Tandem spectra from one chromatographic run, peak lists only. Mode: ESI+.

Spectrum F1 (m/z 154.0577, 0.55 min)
DOMINANT (50-100%):
108.0436
MAJOR (15-50%):
136.0395
MINOR (4-15%):
80.0475,109.0489
TRACE (0-4%):
81.0525,115.0524,136.0157,137.0452

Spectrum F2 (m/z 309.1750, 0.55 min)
DOMINANT (50-100%):
181.0500,225.0764,275.0908
MAJOR (15-50%):
231.0663,232.0708,260.0716,276.0963
MINOR (4-15%):
129.0251,153.0571,173.0555,182.0483,187.0381,190.0921,216.0415,220.0397,242.0599,259.0587,291.0641

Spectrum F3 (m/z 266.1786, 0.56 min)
DOMINANT (50-100%):
123.0433
MAJOR (15-50%):
112.1120,136.0597,222.1129
MINOR (4-15%):
84.0809,122.0699,123.0785,124.0433,129.1389,135.0436,137.0600,144.0465,165.0557
TRACE (0-4%):
105.0339,119.0460,129.1032,145.0276,177.0531

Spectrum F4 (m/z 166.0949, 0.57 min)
DOMINANT (50-100%):
103.0533,120.0806
MINOR (4-15%):
91.0509,102.0459,104.0566,119.0696,121.0832
TRACE (0-4%):
107.0704

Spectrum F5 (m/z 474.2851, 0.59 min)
DOMINANT (50-100%):
222.1127
MINOR (4-15%):
123.0447,165.0552,223.1157,236.1276,293.1862,457.2268
TRACE (0-4%):
237.1334

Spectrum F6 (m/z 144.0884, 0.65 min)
DOMINANT (50-100%):
115.0533
MAJOR (15-50%):
91.0526,116.0597,117.0572,127.0540,142.0630
MINOR (4-15%):
89.0384,90.0445,103.0530,118.0595,126.0467,128.0497
TRACE (0-4%):
104.0502,112.0171,113.0289,117.0290,129.0416

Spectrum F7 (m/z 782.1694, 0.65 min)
DOMINANT (50-100%):
144.0810
MAJOR (15-50%):
622.0291
MINOR (4-15%):
145.0847,161.1060,623.0364

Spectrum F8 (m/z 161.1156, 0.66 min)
DOMINANT (50-100%):
143.0724,144.0803
MAJOR (15-50%):
115.0535,117.0663
MINOR (4-15%):
91.0525,103.0521,116.0564,118.0678,127.0543,128.0518,142.0642,145.0823,155.0612
TRACE (0-4%):
129.0452,134.0590,146.0600,156.0639

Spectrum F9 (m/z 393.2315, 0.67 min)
DOMINANT (50-100%):
223.0624
MAJOR (15-50%):
139.0387,149.0232,153.0158,219.0631,247.0597,347.1832
MINOR (4-15%):
123.0815,177.0560,181.0472,210.0471,227.0753,229.0621,243.0892,281.0962,325.1488,329.1829,337.2049

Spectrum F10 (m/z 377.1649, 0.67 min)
DOMINANT (50-100%):
243.0871
MAJOR (15-50%):
172.0864,216.0790
MINOR (4-15%):
200.0849,244.0888,313.2105,333.1463,335.1653,355.1902,359.1377,375.2063
TRACE (0-4%):
151.9875,173.0904,190.0969,198.0731,201.0847,216.1232,245.9380

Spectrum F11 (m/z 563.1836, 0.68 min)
DOMINANT (50-100%):
147.0439,287.0553
MAJOR (15-50%):
107.0487,119.0482,120.0511,123.0439,139.0394,167.0326,189.0544,227.0741,231.0682,243.0608,255.0654,267.0670,273.0779,275.0560,285.0765,288.0576

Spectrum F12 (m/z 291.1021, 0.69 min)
DOMINANT (50-100%):
123.0424,139.0383
MAJOR (15-50%):
147.0428,161.0584
MINOR (4-15%):
119.0481,140.0407,143.0502,148.0453,177.0529,179.0710,189.0510,207.0638
TRACE (0-4%):
107.0482,125.0558,133.0632,145.0525,153.0534,187.0409

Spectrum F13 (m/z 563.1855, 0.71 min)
DOMINANT (50-100%):
139.0385,147.0432,273.0751,287.0538
MAJOR (15-50%):
107.0488,119.0483,123.0436,151.0391,167.0338,179.0344,189.0549,231.0654,245.0834,255.0664,257.0438,275.0551,291.0870,393.0999

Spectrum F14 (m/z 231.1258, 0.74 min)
DOMINANT (50-100%):
143.0724,158.0966
MAJOR (15-50%):
130.0633,144.0790,146.0597,154.0668,156.0800,157.0875,168.0817
MINOR (4-15%):
117.0553,141.0710,145.0896,155.0725,159.0972,167.0738,170.0964,196.0748,214.0841

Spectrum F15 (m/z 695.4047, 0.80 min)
DOMINANT (50-100%):
222.1138,293.1872
MAJOR (15-50%):
294.1921,622.0295
MINOR (4-15%):
107.0498,221.1304,223.1179,531.3224,585.1230,678.3609

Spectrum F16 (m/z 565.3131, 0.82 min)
DOMINANT (50-100%):
107.0498,119.0489,123.0435,139.0384,147.0448,231.0640,255.0664,273.0789,287.0585
MAJOR (15-50%):
148.0486,151.0385,167.0328,171.0434,187.0755,189.0545,227.0711,257.0414,275.0531

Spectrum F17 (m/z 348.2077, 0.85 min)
DOMINANT (50-100%):
123.0438,222.1127
MAJOR (15-50%):
165.0568,202.1078,293.1818
MINOR (4-15%):
102.0886,124.0486,137.0567,159.0688,166.0532,169.0601,216.1219,223.1185,229.0483,243.9410,285.0748,294.1884,300.0963

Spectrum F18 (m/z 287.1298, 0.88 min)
DOMINANT (50-100%):
172.0874,243.0878
MAJOR (15-50%):
173.1068,198.0652,216.0781,216.1128
MINOR (4-15%):
145.0786,147.0906,158.0831,170.0745,174.1070,198.1055,199.1012,200.0815,217.0773,217.1163,218.0960,244.1077

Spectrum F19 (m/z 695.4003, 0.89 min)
DOMINANT (50-100%):
222.1133
MAJOR (15-50%):
293.1859
MINOR (4-15%):
223.1154,294.1888,457.2359,513.3078,531.3114,532.3175
TRACE (0-4%):
116.0702,221.1346,224.1228,236.1349,293.1335,474.2578,514.3229,622.0198,678.3496,693.3525

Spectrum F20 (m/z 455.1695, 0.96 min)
DOMINANT (50-100%):
199.0756
MAJOR (15-50%):
107.0468
MINOR (4-15%):
181.0650,200.0799,239.0708,255.0695,349.1022,361.1019
TRACE (0-4%):
123.0444,126.0562,137.0215,157.0498,162.0779,169.0738,256.0765,267.0616,286.1106,453.1613

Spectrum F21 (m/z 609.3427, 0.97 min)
DOMINANT (50-100%):
303.0521
MINOR (4-15%):
304.0604,355.0712
TRACE (0-4%):
162.0661

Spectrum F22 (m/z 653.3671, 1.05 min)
DOMINANT (50-100%):
173.1266,235.9699,293.1883,376.9343,421.0893,582.0147,602.0213,622.0139

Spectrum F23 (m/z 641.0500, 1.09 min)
DOMINANT (50-100%):
222.1139,602.0284
MAJOR (15-50%):
150.0903,219.1489,293.1860,582.0259,603.0239,639.3364
MINOR (4-15%):
223.1157,291.1718,439.2651,440.2631,455.9926,457.2798,518.0009,603.3325,604.0194,621.3325

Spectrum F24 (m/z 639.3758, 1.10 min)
DOMINANT (50-100%):
222.1123,602.0247
MAJOR (15-50%):
219.1496,291.1759,293.1868
MINOR (4-15%):
150.0918,223.1141,293.1533,337.2038,393.9756,439.2691,457.2797,522.0128,538.0165,562.0002,582.0197,601.9215,603.0384

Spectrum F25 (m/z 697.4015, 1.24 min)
DOMINANT (50-100%):
602.0242,621.9688,622.0336
MAJOR (15-50%):
315.0462,544.7552

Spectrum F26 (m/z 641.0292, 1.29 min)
DOMINANT (50-100%):
602.0223
MINOR (4-15%):
222.1124,245.0327,246.9099,331.9611,337.2030,339.2187,539.9895,562.0131,582.0093,603.0139,604.0246,619.9643,637.9667,639.3522

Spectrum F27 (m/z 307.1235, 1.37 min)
DOMINANT (50-100%):
261.1023
MAJOR (15-50%):
262.1040
MINOR (4-15%):
91.0521,130.0670,146.0611,156.0703,170.0611,188.0714,248.0995

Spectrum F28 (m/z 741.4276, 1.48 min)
DOMINANT (50-100%):
622.0308
MAJOR (15-50%):
172.0360

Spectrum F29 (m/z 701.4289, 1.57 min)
DOMINANT (50-100%):
644.0189
MAJOR (15-50%):
372.0840,502.4937,602.0139,622.0320

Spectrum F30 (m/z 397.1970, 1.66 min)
DOMINANT (50-100%):
190.0872,351.1722
MAJOR (15-50%):
118.0651,164.0716,352.1727
MINOR (4-15%):
117.0717,131.0721,133.9694,144.0827,162.0970,191.0894
TRACE (0-4%):
146.0965,182.0564,245.9416,248.0981,266.1074,353.1817,373.9681

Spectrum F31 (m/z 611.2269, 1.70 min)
DOMINANT (50-100%):
303.0894
MAJOR (15-50%):
304.0911
MINOR (4-15%):
153.0178,171.0305,177.0572,178.0578,195.0300,263.0556,449.1507
TRACE (0-4%):
85.0268,137.0575,219.0283,231.0655,245.0553,267.0840,345.0926,413.1220,558.0259

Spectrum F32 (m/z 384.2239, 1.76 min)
DOMINANT (50-100%):
148.0807,315.0211,331.2137,349.0189,364.1550
MAJOR (15-50%):
117.0616,133.0591,152.1066,177.0591,186.0672,243.0872,253.0789,256.0340,269.2137,299.0240,333.0228,341.2453

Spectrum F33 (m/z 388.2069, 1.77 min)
DOMINANT (50-100%):
191.0710
MAJOR (15-50%):
133.0652,353.1524
MINOR (4-15%):
105.0691,112.0875,134.0700,137.0644,173.0536,192.0773,203.0805,215.0814,250.1221,311.1345,330.0184,349.0189,354.1664,370.1853,371.1609

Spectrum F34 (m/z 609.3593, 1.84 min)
DOMINANT (50-100%):
222.1118
MAJOR (15-50%):
293.1880
MINOR (4-15%):
120.0820,165.0536,189.1381,207.1509,208.1561,221.1297,223.1165,283.1101,371.1920,388.2232,427.2626,591.3106,592.3166
TRACE (0-4%):
137.0609,196.1100,337.1769

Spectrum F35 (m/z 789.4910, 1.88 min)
DOMINANT (50-100%):
133.0876,333.0929,449.1605

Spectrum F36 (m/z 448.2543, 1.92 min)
DOMINANT (50-100%):
114.0550,133.0653,136.0758,150.9759,167.0350,177.0505,178.0538,242.1382,259.0839,263.1466,271.2133,276.2125,328.1445,359.2447,375.1971,391.1768,427.0927,435.2296

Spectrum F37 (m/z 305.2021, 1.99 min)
DOMINANT (50-100%):
180.1008
MAJOR (15-50%):
245.1668
MINOR (4-15%):
95.0826,108.0790,121.0810,124.0746,138.0920,143.0983,166.0806,181.1060,207.0957,222.1199,232.1277,233.0882,243.0990,246.1618,247.0826

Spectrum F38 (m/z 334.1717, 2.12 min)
DOMINANT (50-100%):
255.1152
MAJOR (15-50%):
130.0653,227.1190,240.0897
MINOR (4-15%):
144.0819,146.0593,171.0900,188.0685,210.1107,225.0681,225.1010,228.1223,241.1003,255.0702,256.1177,257.1219,273.1228,283.1087

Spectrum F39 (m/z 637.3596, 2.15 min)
DOMINANT (50-100%):
344.1737
MAJOR (15-50%):
343.1660,345.1710,469.2621
MINOR (4-15%):
120.0864,470.2563,512.2318,602.0202,622.0241
TRACE (0-4%):
115.0861,123.0429,123.1153,147.0453,271.1470,292.1297,293.0653,633.8438,634.3506

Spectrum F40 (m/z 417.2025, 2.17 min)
DOMINANT (50-100%):
107.0487,188.0701
MAJOR (15-50%):
130.0650,234.0913,294.1129
MINOR (4-15%):
108.0528,144.0815,146.0602,189.0749,248.1071,295.1150
TRACE (0-4%):
131.0685,200.0717,205.0971,235.0961,236.1077

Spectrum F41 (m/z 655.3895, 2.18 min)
DOMINANT (50-100%):
133.0828,261.1311,393.2081,437.2380,652.8584
MAJOR (15-50%):
137.0620,173.0766,175.0948,193.1112,200.1394,231.0990,327.2028,429.2057,466.1012,481.2568,525.2848,652.3293,653.3278

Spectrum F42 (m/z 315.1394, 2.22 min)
DOMINANT (50-100%):
107.0484,123.0436,133.0624,149.0597
MAJOR (15-50%):
105.0693,121.0641,145.0649,161.0594
MINOR (4-15%):
137.0603,151.0389,165.0531,175.0767,215.0923,251.1069,261.0879,264.0763,277.0868,280.1006

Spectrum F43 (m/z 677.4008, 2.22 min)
DOMINANT (50-100%):
137.0592,177.1117,236.1248,305.1576,393.2090,437.2330,481.2586,525.3013,674.3541,674.8630,675.3536
MAJOR (15-50%):
133.0864,194.0947,195.1196,261.1302,283.1723,482.2694,674.3012

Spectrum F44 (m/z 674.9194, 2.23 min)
DOMINANT (50-100%):
236.1269,349.1859,437.2364,481.2650
MAJOR (15-50%):
89.0600,133.0857,180.1039,199.1006,217.1070,221.1393,305.1621,393.2132,394.2120,438.2377,482.2654,525.2972,569.3235,570.3179

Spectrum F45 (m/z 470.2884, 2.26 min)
DOMINANT (50-100%):
345.1812
MAJOR (15-50%):
166.0860,346.1834
MINOR (4-15%):
126.0916,152.0715,159.1200,161.1056,178.0915,180.1023,181.1059,207.0550,277.0983,285.1538,301.1590,303.1736,344.1759
TRACE (0-4%):
122.0612,150.0927

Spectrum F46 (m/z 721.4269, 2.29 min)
DOMINANT (50-100%):
111.0435,133.0868,305.1573,349.1880,437.2336,718.3842
MAJOR (15-50%):
89.0605,173.0778,177.1146,199.0976,217.1092,243.1183,261.1369,327.2031,393.2137,481.2576,525.2893,719.3722

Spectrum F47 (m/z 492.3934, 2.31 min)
DOMINANT (50-100%):
474.3575
MAJOR (15-50%):
128.0700,475.3619
MINOR (4-15%):
476.3598
TRACE (0-4%):
299.2390

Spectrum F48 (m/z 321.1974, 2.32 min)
DOMINANT (50-100%):
108.0810,136.0752,150.0915
MAJOR (15-50%):
126.0911,168.1012,178.0856,196.0988
MINOR (4-15%):
109.0838,122.0945,137.0825,151.0944,169.1056,197.0999,233.1688,261.1534,275.1755,285.1574
TRACE (0-4%):
134.0999

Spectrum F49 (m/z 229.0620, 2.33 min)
DOMINANT (50-100%):
157.0646
MAJOR (15-50%):
128.0611,129.0693,139.0544,185.0593
MINOR (4-15%):
131.0478,155.0571,158.0686,168.0581,173.0583,184.0512,186.0627
TRACE (0-4%):
103.0529,115.0525,127.0528,130.0737,145.0634,167.0485

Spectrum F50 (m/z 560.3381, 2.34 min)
DOMINANT (50-100%):
177.1155,229.0522
MAJOR (15-50%):
130.0756,133.0812,144.0441,149.0592,156.0770,180.1074,221.1410,251.0857,283.1837,286.9654,343.1510,351.1747,367.1898,527.7667,542.0032,558.3163

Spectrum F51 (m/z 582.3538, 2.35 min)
DOMINANT (50-100%):
133.0861,177.1131,579.3197,579.8220
MAJOR (15-50%):
89.0488,89.0625,126.0931,144.0777,166.0885,188.1041,221.1401,283.1714,287.1488,558.0125,580.3108

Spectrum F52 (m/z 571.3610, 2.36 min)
DOMINANT (50-100%):
133.0856,177.1118
MAJOR (15-50%):
89.0584,144.0789,221.1389
MINOR (4-15%):
131.0703,134.0858,163.0419,178.1183,199.0930,222.1436,283.1731,309.1889,331.1681,349.1891,463.2489,551.3071,567.2917

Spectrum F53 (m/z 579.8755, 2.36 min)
DOMINANT (50-100%):
133.0851,177.1127,255.2085
MAJOR (15-50%):
89.0582,144.0779,161.1304,166.0901,199.0980,221.1383,243.1221,273.2220,277.0954,283.1762,305.1607,560.4016
MINOR (4-15%):
210.1184,218.0978,567.2711

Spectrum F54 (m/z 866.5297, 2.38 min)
DOMINANT (50-100%):
253.1951
MAJOR (15-50%):
850.4855

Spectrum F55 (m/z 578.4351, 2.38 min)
DOMINANT (50-100%):
133.0847,255.2110,560.3928,576.3867
MAJOR (15-50%):
114.0915,127.0381,147.1150,161.1329,253.1991,256.2191,435.2728,561.4067
MINOR (4-15%):
126.1287,151.0412,159.1171,173.1361,177.1140,273.2216

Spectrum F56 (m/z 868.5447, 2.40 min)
DOMINANT (50-100%):
866.4874

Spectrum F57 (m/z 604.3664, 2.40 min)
DOMINANT (50-100%):
133.0849,177.1124,398.3405
MAJOR (15-50%):
89.0597,166.0948,221.1390,283.1735,339.2286,601.3284,601.8281,602.3278,602.8302
MINOR (4-15%):
195.1165,222.1181,391.1920,445.7473,446.2563,560.3907

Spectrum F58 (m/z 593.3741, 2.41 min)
DOMINANT (50-100%):
133.0860,177.1114,285.0756,287.0945,316.1172
MAJOR (15-50%):
89.0593,221.1375,283.1725,298.1714,317.1216,343.1665,344.1698,398.3394,468.1584,591.3171
MINOR (4-15%):
237.0338,441.2014,466.2348

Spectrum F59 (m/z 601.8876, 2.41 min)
DOMINANT (50-100%):
133.0853,177.1120,398.3418
MAJOR (15-50%):
89.0583,124.0812,134.0911,221.1412,234.9926,283.1778,399.3457
MINOR (4-15%):
179.1276,188.1058,276.9923,301.0027,398.2959,419.2229,463.2610,479.2529

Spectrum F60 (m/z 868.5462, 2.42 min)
DOMINANT (50-100%):
866.4850

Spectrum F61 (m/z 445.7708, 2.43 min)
DOMINANT (50-100%):
398.3421,430.3304
MAJOR (15-50%):
161.1333,273.2183,399.3464
MINOR (4-15%):
98.0956,163.0337,181.0378,207.0547,233.0708,251.0827,255.2103,277.0957,383.2957,400.3500,412.3210,430.2704,431.3296

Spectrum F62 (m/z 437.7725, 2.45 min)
DOMINANT (50-100%):
207.0539,251.0784,277.0974,398.3407
MAJOR (15-50%):
133.0862,138.0364,174.0707,177.1129,181.0381,196.0856,218.0980,233.0687,303.1171,321.1201,399.3459
MINOR (4-15%):
98.0946,240.1155,365.1480

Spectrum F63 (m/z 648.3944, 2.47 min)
DOMINANT (50-100%):
133.0858,177.1104,645.8553
MAJOR (15-50%):
89.0575,144.0762,166.0882,188.1032,221.1412,645.3479,646.3502
MINOR (4-15%):
210.1174

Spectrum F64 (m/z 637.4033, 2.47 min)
DOMINANT (50-100%):
133.0853,177.1115
MAJOR (15-50%):
89.0591,221.1369
MINOR (4-15%):
117.0904,131.0693,134.0844,144.0780,178.1141,188.1022,283.1798,347.1738,375.2018,419.2232,551.3145,569.3116,602.0226,611.3213

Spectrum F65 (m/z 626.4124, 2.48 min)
DOMINANT (50-100%):
623.0338
MAJOR (15-50%):
344.1740,468.2493,593.3309,624.0334
MINOR (4-15%):
133.0855,301.1517,343.1656,345.1782,469.2513,478.9932,540.0062,541.0103,542.0134,594.3356
TRACE (0-4%):
177.1116,329.1483,622.0309

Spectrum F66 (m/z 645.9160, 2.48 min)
DOMINANT (50-100%):
133.0857,177.1127
MAJOR (15-50%):
89.0584
MINOR (4-15%):
102.0682,124.0816,131.0708,134.0882,144.0772,166.0898,168.1071,175.0984,195.1232,199.1270,210.1186,221.1378,265.1642,283.1738,644.0154

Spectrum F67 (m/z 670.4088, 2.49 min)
DOMINANT (50-100%):
133.0852,177.1122,667.3626,667.8706
MAJOR (15-50%):
89.0594,144.0777,166.0897,188.1036,210.1157,221.1381,668.3698

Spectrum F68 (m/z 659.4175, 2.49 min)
DOMINANT (50-100%):
133.0864,177.1124
MAJOR (15-50%):
89.0579,221.1389,283.1780
MINOR (4-15%):
102.0677,131.0701,134.0863,144.0782,166.0914,188.1023,287.1429,309.1917,331.1737,375.1994,419.2259,523.2717,657.3655

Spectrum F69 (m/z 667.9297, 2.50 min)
DOMINANT (50-100%):
133.0849,177.1125
MAJOR (15-50%):
89.0586,144.0759,166.0904,188.1046,221.1364,622.0331
MINOR (4-15%):
134.0854,178.1178,210.1194,265.1719,283.1801,309.1890,331.1771,391.1854,507.2760,613.3408

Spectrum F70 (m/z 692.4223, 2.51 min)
DOMINANT (50-100%):
133.0856,144.0770,177.1111,188.1036,689.3795,689.8820
MAJOR (15-50%):
89.0583,166.0896,221.1389,690.3856

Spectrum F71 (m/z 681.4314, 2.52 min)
DOMINANT (50-100%):
133.0852,177.1119,221.0809
MAJOR (15-50%):
89.0593,144.0771,221.1387,283.1756
MINOR (4-15%):
131.0721,134.0884,166.0901,175.0963,178.1161,179.0687,188.1034,199.0937,207.0658,222.0858,331.1755

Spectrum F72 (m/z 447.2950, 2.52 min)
DOMINANT (50-100%):
133.0854
MAJOR (15-50%):
89.0581,177.1127,430.3321,431.3306
MINOR (4-15%):
102.0659,134.0921,146.0915,166.0841,171.1161,221.1403,239.1473,251.0887,271.2055,273.2217,324.1451,413.3002,428.3136

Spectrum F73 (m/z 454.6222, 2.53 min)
DOMINANT (50-100%):
89.0594,133.0870,177.1129,199.0759,437.2346
MAJOR (15-50%):
134.0889,146.0580,251.0877,305.1586,349.1890,393.2064,401.1433
MINOR (4-15%):
87.0432,107.0471,124.0847,221.1426,331.1696,347.1650

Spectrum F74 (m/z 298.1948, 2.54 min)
DOMINANT (50-100%):
166.0837,213.1377,285.1604
MAJOR (15-50%):
124.0763,126.0913,152.0700,178.0847,180.1013,194.0863,198.1155,211.1242,212.1296,225.1403,226.1455,227.1553,271.1425,272.1499,286.1637

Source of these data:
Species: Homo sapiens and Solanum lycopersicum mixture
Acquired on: maXis
Serum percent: 0
Extract: 70/30 methanol/water, SPE Oasis HLB
Material: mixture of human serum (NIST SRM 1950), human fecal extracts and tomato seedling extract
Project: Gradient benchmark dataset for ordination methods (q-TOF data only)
